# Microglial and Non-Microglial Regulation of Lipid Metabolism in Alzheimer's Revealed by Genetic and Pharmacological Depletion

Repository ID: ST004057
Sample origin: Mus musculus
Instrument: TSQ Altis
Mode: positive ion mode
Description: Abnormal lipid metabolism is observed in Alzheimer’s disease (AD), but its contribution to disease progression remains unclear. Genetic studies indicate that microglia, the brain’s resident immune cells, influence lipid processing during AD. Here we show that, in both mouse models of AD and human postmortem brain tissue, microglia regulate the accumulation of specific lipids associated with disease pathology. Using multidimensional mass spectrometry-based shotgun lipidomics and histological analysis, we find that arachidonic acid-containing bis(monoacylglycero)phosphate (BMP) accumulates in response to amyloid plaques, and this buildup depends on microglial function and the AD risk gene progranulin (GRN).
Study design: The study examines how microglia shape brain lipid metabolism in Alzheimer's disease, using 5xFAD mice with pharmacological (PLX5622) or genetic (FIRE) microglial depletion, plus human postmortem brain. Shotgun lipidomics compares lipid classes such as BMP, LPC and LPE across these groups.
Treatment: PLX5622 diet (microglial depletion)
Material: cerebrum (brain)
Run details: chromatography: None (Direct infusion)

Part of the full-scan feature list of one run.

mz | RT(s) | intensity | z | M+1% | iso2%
753.2 | 580 | 8.1e5 | - | - | -
919.3 | 580 | 2.3e5 | - | - | -
827.6 | 582 | 3.4e5 | - | - | -
904.7 | 582 | 2.3e5 | - | - | -
746.3 | 583 | 9.4e5 | - | - | -
857.5 | 583 | 2.9e5 | - | - | -
433.2 | 583 | 2.7e5 | - | - | -
995.4 | 583 | 2.3e5 | - | - | -
355.2 | 584 | 3.5e5 | - | - | -
879.5 | 584 | 2.7e5 | - | - | -
893.7 | 584 | 2.6e5 | 1 | 88 | -
867.5 | 584 | 2.5e5 | - | - | -
391.2 | 584 | 2.5e5 | - | - | -
917.5 | 584 | 2.3e5 | - | - | -
467.2 | 584 | 2.2e5 | - | - | -
822.7 | 586 | 7.5e5 | - | - | -
860.8 | 586 | 3.4e5 | - | - | -
727.8 | 586 | 2.9e5 | - | - | -
942.3 | 586 | 2.5e5 | - | - | -
703.5 | 586 | 2.4e5 | - | - | -
714.5 | 586 | 2.3e5 | - | - | -
364.3 | 587 | 1.1e6 | - | - | -
690.7 | 587 | 2.5e5 | - | - | -
749.3 | 588 | 9.3e5 | - | - | -
717.6 | 588 | 3.8e5 | - | - | -
491.3 | 588 | 3.3e5 | - | - | -
451.1 | 588 | 2.9e5 | - | - | -
970.2 | 588 | 2.9e5 | - | - | -
677.1 | 588 | 2.5e5 | - | - | -
984.9 | 588 | 2.3e5 | 1 | 90 | -
996.4 | 588 | 2.2e5 | 1 | 94 | -
365.1 | 590 | 2.5e6 | 1 | 22 | -
377.2 | 590 | 1.3e6 | 1 | 22 | -
361.2 | 590 | 3.0e5 | - | - | -
447.2 | 590 | 2.8e5 | - | - | -
862.3 | 590 | 2.7e5 | - | - | -
463.2 | 590 | 2.4e5 | - | - | -
381.1 | 590 | 2.2e5 | - | - | -
425.2 | 591 | 6.5e5 | 1 | 29 | -
379.2 | 591 | 4.3e5 | - | - | -
837.6 | 591 | 3.5e5 | - | - | -
362.2 | 591 | 3.1e5 | - | - | -
892.6 | 591 | 2.9e5 | - | - | -
872.8 | 591 | 2.8e5 | 1 | 85 | -
969.4 | 591 | 2.7e5 | - | - | -
728.3 | 591 | 2.6e5 | - | - | -
715.8 | 591 | 2.5e5 | - | - | -
936.6 | 591 | 2.5e5 | - | - | -
946.0 | 591 | 2.5e5 | - | - | -
944.9 | 591 | 2.5e5 | - | - | -
888.5 | 591 | 2.4e5 | - | - | -
990.5 | 591 | 2.3e5 | - | - | -
954.8 | 591 | 2.2e5 | 1 | 74 | -
950.7 | 591 | 2.2e5 | - | - | -
359.2 | 592 | 3.8e5 | 1 | 35 | -
461.2 | 592 | 3.2e5 | - | - | -
716.8 | 592 | 3.0e5 | - | - | -
373.1 | 592 | 2.9e5 | - | - | -
357.1 | 592 | 2.7e5 | - | - | -
689.9 | 592 | 2.6e5 | - | - | -
935.4 | 592 | 2.3e5 | - | - | -
350.2 | 593 | 4.9e6 | 1 | 23 | -
363.2 | 593 | 3.7e6 | - | - | -
393.2 | 593 | 5.9e5 | - | - | -
453.2 | 593 | 3.1e5 | - | - | -
411.1 | 593 | 2.4e5 | - | - | -
439.2 | 593 | 2.4e5 | - | - | -
632.6 | 593 | 2.2e5 | - | - | -
730.3 | 595 | 5.9e5 | - | - | -
897.9 | 595 | 3.2e5 | - | - | -
477.2 | 595 | 2.3e5 | - | - | -
874.5 | 595 | 2.2e5 | - | - | -
822.3 | 596 | 7.1e5 | - | - | -
727.5 | 596 | 4.0e5 | - | - | -
527.1 | 596 | 2.7e5 | - | - | -
859.7 | 596 | 2.5e5 | - | - | -
876.4 | 596 | 2.4e5 | - | - | -
868.2 | 596 | 2.4e5 | - | - | -
397.2 | 597 | 5.2e5 | - | - | -
572.5 | 597 | 3.5e5 | - | - | -
862.7 | 597 | 3.1e5 | - | - | -
846.3 | 597 | 2.7e5 | - | - | -
716.3 | 597 | 2.4e5 | - | - | -
945.7 | 597 | 2.2e5 | - | - | -
828.3 | 599 | 4.7e5 | - | - | -
827.5 | 599 | 3.0e5 | - | - | -
880.6 | 599 | 2.6e5 | - | - | -
895.8 | 599 | 2.4e5 | - | - | -
901.7 | 599 | 2.4e5 | - | - | -
927.7 | 599 | 2.3e5 | 1 | 88 | -
961.5 | 599 | 2.2e5 | - | - | -
938.7 | 599 | 2.2e5 | - | - | -
876.7 | 600 | 2.7e5 | - | - | -
778.9 | 601 | 5.4e5 | - | - | -
601.3 | 601 | 3.5e5 | 1 | 57 | -
826.9 | 601 | 3.3e5 | - | - | -
913.5 | 722 | 3.7e5 | - | - | -
851.3 | 722 | 3.2e5 | - | - | -
689.4 | 722 | 2.7e5 | - | - | -
704.2 | 724 | 2.9e5 | - | - | -
